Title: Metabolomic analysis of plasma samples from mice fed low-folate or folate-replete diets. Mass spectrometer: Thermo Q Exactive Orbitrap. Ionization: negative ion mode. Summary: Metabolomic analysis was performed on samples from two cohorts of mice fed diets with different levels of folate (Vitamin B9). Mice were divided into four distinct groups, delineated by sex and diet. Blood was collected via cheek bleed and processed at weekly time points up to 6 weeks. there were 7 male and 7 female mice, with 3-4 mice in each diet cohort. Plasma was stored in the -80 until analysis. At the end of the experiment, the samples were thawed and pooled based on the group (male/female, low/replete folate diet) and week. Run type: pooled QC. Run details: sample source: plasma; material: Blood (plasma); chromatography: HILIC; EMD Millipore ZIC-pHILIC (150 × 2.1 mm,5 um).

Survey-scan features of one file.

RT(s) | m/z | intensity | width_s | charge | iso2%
333 | 886.560 | 2.8e5 | 92 | 1 | -
333 | 125.900 | 1.5e5 | 7 | - | -
333 | 428.289 | 1.0e5 | 24 | - | -
333 | 571.302 | 8.0e4 | 26 | - | -
333 | 280.904 | 7.8e4 | 175 | - | -
333 | 310.130 | 6.3e4 | 39 | - | -
333 | 205.072 | 6.2e4 | 19 | - | -
333 | 419.012 | 6.1e4 | 36 | - | -
333 | 279.164 | 3.7e4 | 46 | - | -
334 | 304.053 | 3.6e5 | 19 | 1 | -
334 | 200.062 | 1.5e5 | 8 | - | -
334 | 172.098 | 8.9e4 | 25 | - | -
334 | 191.020 | 8.0e4 | 60 | - | -
334 | 146.061 | 5.9e4 | 9 | - | -
334 | 239.093 | 5.3e4 | 53 | - | -
334 | 275.093 | 4.1e4 | 12 | - | -
334 | 188.093 | 3.7e4 | 8 | - | -
335 | 189.058 | 3.7e5 | 13 | - | -
335 | 134.865 | 2.1e5 | 57 | - | -
335 | 317.052 | 1.9e5 | 18 | - | -
335 | 103.015 | 1.8e5 | 14 | - | -
335 | 265.148 | 1.5e5 | 47 | - | -
335 | 130.082 | 1.3e5 | 5 | - | -
335 | 337.899 | 1.1e5 | 16 | - | -
335 | 136.863 | 1.0e5 | 27 | - | -
335 | 353.035 | 7.2e4 | 26 | - | -
335 | 360.125 | 6.6e4 | 15 | - | -
335 | 311.169 | 4.6e4 | 39 | - | -
335 | 194.119 | 4.2e4 | 12 | - | -
337 | 190.051 | 1.3e5 | 12 | - | -
337 | 298.914 | 1.2e5 | 185 | - | -
337 | 188.062 | 1.1e5 | 12 | - | -
337 | 257.925 | 1.0e5 | 40 | - | -
337 | 113.061 | 5.9e4 | 11 | - | -
337 | 290.991 | 4.3e4 | 6 | - | -
337 | 248.151 | 4.1e4 | 12 | - | -
338 | 89.046 | 4.7e5 | 5 | - | -
338 | 349.954 | 1.7e5 | 19 | - | -
338 | 258.079 | 9.4e4 | 9 | - | -
338 | 390.159 | 7.9e4 | 8 | - | -
338 | 632.176 | 7.0e4 | 10 | - | -
339 | 336.899 | 3.4e5 | 19 | - | -
339 | 292.141 | 3.0e5 | 26 | - | -
339 | 826.408 | 2.9e5 | 82 | - | -
339 | 238.128 | 1.2e5 | 91 | - | -
339 | 207.078 | 1.0e5 | 15 | - | -
339 | 253.039 | 6.4e4 | 7 | - | -
340 | 89.001 | 4.3e5 | 5 | - | -
340 | 214.833 | 2.4e5 | 56 | - | -
340 | 221.801 | 2.1e5 | 30 | - | -
340 | 136.101 | 2.1e5 | 15 | - | -
340 | 89.015 | 2.0e5 | 8 | - | -
340 | 192.002 | 2.0e5 | 20 | - | -
340 | 426.931 | 1.4e5 | 12 | - | -
340 | 202.109 | 1.2e5 | 22 | - | -
340 | 231.069 | 1.1e5 | 17 | - | -
340 | 276.045 | 9.2e4 | 6 | - | -
340 | 386.082 | 8.4e4 | 8 | - | -
341 | 223.799 | 2.5e5 | 21 | - | -
341 | 444.942 | 1.8e5 | 14 | - | -
341 | 330.943 | 1.3e5 | 16 | - | -
341 | 144.046 | 1.0e5 | 16 | - | -
341 | 925.716 | 9.4e4 | 17 | - | -
341 | 341.176 | 7.9e4 | 12 | - | -
341 | 186.114 | 6.2e4 | 10 | - | -
342 | 187.033 | 4.2e5 | 7 | - | -
342 | 291.090 | 3.7e5 | 13 | - | -
342 | 289.986 | 3.0e5 | 16 | - | -
342 | 825.739 | 2.4e5 | 81 | 3 | -
342 | 187.110 | 2.0e5 | 15 | - | -
342 | 365.968 | 2.0e5 | 12 | - | -
342 | 369.067 | 1.7e5 | 8 | - | -
342 | 125.900 | 1.7e5 | 17 | - | -
342 | 225.796 | 1.3e5 | 27 | - | -
342 | 242.102 | 1.0e5 | 9 | - | -
342 | 368.961 | 8.5e4 | 7 | - | -
342 | 290.182 | 8.4e4 | 15 | - | -
342 | 148.991 | 6.4e4 | 10 | - | -
344 | 272.973 | 3.9e5 | 19 | - | -
344 | 387.078 | 2.9e5 | 13 | - | -
344 | 347.957 | 2.4e5 | 13 | - | -
344 | 283.164 | 2.3e5 | 19 | - | -
344 | 89.017 | 2.0e5 | 9 | - | -
344 | 290.983 | 1.6e5 | 16 | - | -
344 | 226.969 | 1.3e5 | 15 | - | -
344 | 133.032 | 1.3e5 | 21 | - | -
345 | 89.015 | 3.8e5 | 12 | - | -
345 | 261.079 | 2.2e5 | 20 | - | -
345 | 211.009 | 1.7e5 | 12 | - | -
345 | 243.124 | 1.5e5 | 30 | - | -
345 | 216.831 | 1.4e5 | 21 | - | -
345 | 177.958 | 1.0e5 | 17 | - | -
345 | 290.093 | 1.0e5 | 8 | - | -
345 | 300.113 | 9.4e4 | 14 | - | -
345 | 335.903 | 9.1e4 | 20 | - | -
345 | 130.048 | 6.9e4 | 16 | - | -
346 | 123.057 | 1.6e5 | 174 | - | -
346 | 161.046 | 1.5e5 | 23 | - | -
346 | 252.965 | 8.1e4 | 22 | - | -
346 | 857.526 | 7.6e4 | 97 | - | -
347 | 172.019 | 1.3e5 | 9 | - | -
347 | 367.964 | 1.2e5 | 16 | - | -
348 | 114.024 | 3.2e5 | 17 | - | -
348 | 71.014 | 2.1e5 | 21 | - | -
348 | 117.056 | 1.1e5 | 21 | - | -
348 | 194.075 | 9.6e4 | 19 | - | -
348 | 187.013 | 8.8e4 | 14 | - | -
349 | 301.057 | 2.0e5 | 14 | - | -
349 | 826.741 | 1.7e5 | 41 | - | -
349 | 200.062 | 1.6e5 | 13 | - | -
349 | 264.161 | 1.5e5 | 10 | - | -
349 | 223.040 | 1.2e5 | 13 | - | -
349 | 131.035 | 8.4e4 | 9 | - | -
349 | 187.071 | 7.7e4 | 10 | - | -
351 | 205.833 | 2.1e5 | 111 | - | -
351 | 186.977 | 1.4e5 | 16 | - | -
352 | 258.921 | 3.6e5 | 218 | - | -
352 | 212.835 | 2.2e5 | 26 | - | -
352 | 125.900 | 2.0e5 | 12 | - | -
352 | 104.044 | 8.5e4 | 16 | - | -
352 | 122.968 | 7.3e4 | 15 | - | -
353 | 89.048 | 3.7e5 | 7 | - | -
353 | 107.050 | 8.9e4 | 8 | - | -
353 | 250.145 | 8.2e4 | 19 | - | -
353 | 170.119 | 6.8e4 | 5 | - | -
353 | 303.233 | 6.6e4 | 24 | - | -
354 | 151.040 | 3.1e5 | 13 | - | -
354 | 276.932 | 1.1e5 | 27 | - | -
354 | 200.105 | 9.4e4 | 12 | - | -
354 | 202.109 | 7.2e4 | 13 | - | -
355 | 73.030 | 2.5e5 | 21 | - | -
355 | 206.047 | 1.2e5 | 132 | - | -
355 | 247.063 | 9.0e4 | 9 | - | -
355 | 202.061 | 7.2e4 | 6 | - | -
355 | 381.204 | 4.7e4 | 7 | - | -
356 | 159.887 | 1.2e5 | 15 | - | -
356 | 79.957 | 6.2e4 | 14 | - | -
357 | 114.936 | 2.7e5 | 233 | - | -
357 | 273.077 | 1.2e5 | 13 | - | -
357 | 215.065 | 7.5e4 | 11 | - | -
357 | 868.575 | 5.8e4 | 26 | - | -
359 | 251.033 | 4.4e4 | 9 | - | -
359 | 186.906 | 3.8e4 | 6 | - | -
359 | 149.010 | 3.6e4 | 13 | - | -
360 | 146.966 | 3.5e5 | 9 | - | -
360 | 161.885 | 6.3e4 | 14 | - | -
360 | 241.218 | 5.6e4 | 45 | - | -
360 | 873.611 | 4.2e4 | 99 | - | -
360 | 339.928 | 4.1e4 | 7 | - | -
360 | 184.098 | 4.1e4 | 18 | - | -
361 | 194.046 | 1.7e5 | 23 | - | -
361 | 188.940 | 3.7e4 | 13 | - | -
361 | 357.179 | 3.5e4 | 13 | - | -
361 | 699.500 | 3.5e4 | 23 | - | -
362 | 235.954 | 2.8e5 | 16 | - | -
362 | 141.056 | 3.9e4 | 19 | - | -
362 | 380.907 | 3.7e4 | 14 | - | -
362 | 152.920 | 3.5e4 | 13 | - | -
363 | 313.932 | 1.9e5 | 16 | - | -
363 | 352.052 | 5.4e4 | 12 | - | -
363 | 358.881 | 4.7e4 | 18 | - | -
363 | 470.010 | 4.1e4 | 20 | - | -
363 | 135.945 | 3.8e4 | 121 | - | -
364 | 125.900 | 1.7e5 | 6 | - | -
364 | 150.921 | 6.8e4 | 19 | - | -
366 | 152.003 | 4.3e5 | 18 | - | -
366 | 269.126 | 2.0e5 | 25 | - | -
366 | 263.078 | 7.2e4 | 16 | - | -
366 | 126.056 | 4.0e4 | 15 | - | -
367 | 235.040 | 6.2e4 | 15 | - | -
367 | 219.078 | 4.8e4 | 16 | - | -
367 | 334.028 | 3.6e4 | 11 | - | -
368 | 330.070 | 1.3e5 | 16 | - | -
368 | 122.073 | 1.1e5 | 15 | - | -
368 | 304.053 | 1.0e5 | 13 | - | -
368 | 248.060 | 7.0e4 | 21 | - | -
368 | 181.037 | 6.8e4 | 20 | - | -
368 | 329.049 | 6.4e4 | 13 | - | -
368 | 79.957 | 5.2e4 | 8 | - | -
368 | 895.596 | 4.7e4 | 33 | - | -
369 | 289.056 | 3.3e5 | 16 | 1 | -
369 | 131.085 | 6.5e4 | 15 | - | -
369 | 456.118 | 3.9e4 | 8 | - | -
370 | 125.900 | 1.7e5 | 8 | - | -
370 | 406.135 | 8.9e4 | 11 | - | -
370 | 130.081 | 7.7e4 | 15 | - | -
370 | 557.138 | 6.4e4 | 9 | - | -
370 | 305.030 | 3.8e4 | 16 | - | -
370 | 130.049 | 3.6e4 | 26 | - | -
372 | 478.162 | 1.4e5 | 20 | 1 | -
372 | 268.071 | 1.0e5 | 19 | - | -
372 | 535.155 | 7.6e4 | 13 | 1 | -
372 | 365.092 | 5.0e4 | 18 | - | -
372 | 386.183 | 3.6e4 | 61 | - | -
373 | 116.072 | 3.4e5 | 14 | - | -
373 | 116.036 | 1.6e5 | 18 | - | -
373 | 449.025 | 1.6e5 | 20 | 1 | -
373 | 173.010 | 1.4e5 | 22 | - | -
373 | 230.115 | 1.0e5 | 20 | - | -
373 | 543.141 | 5.9e4 | 14 | - | -
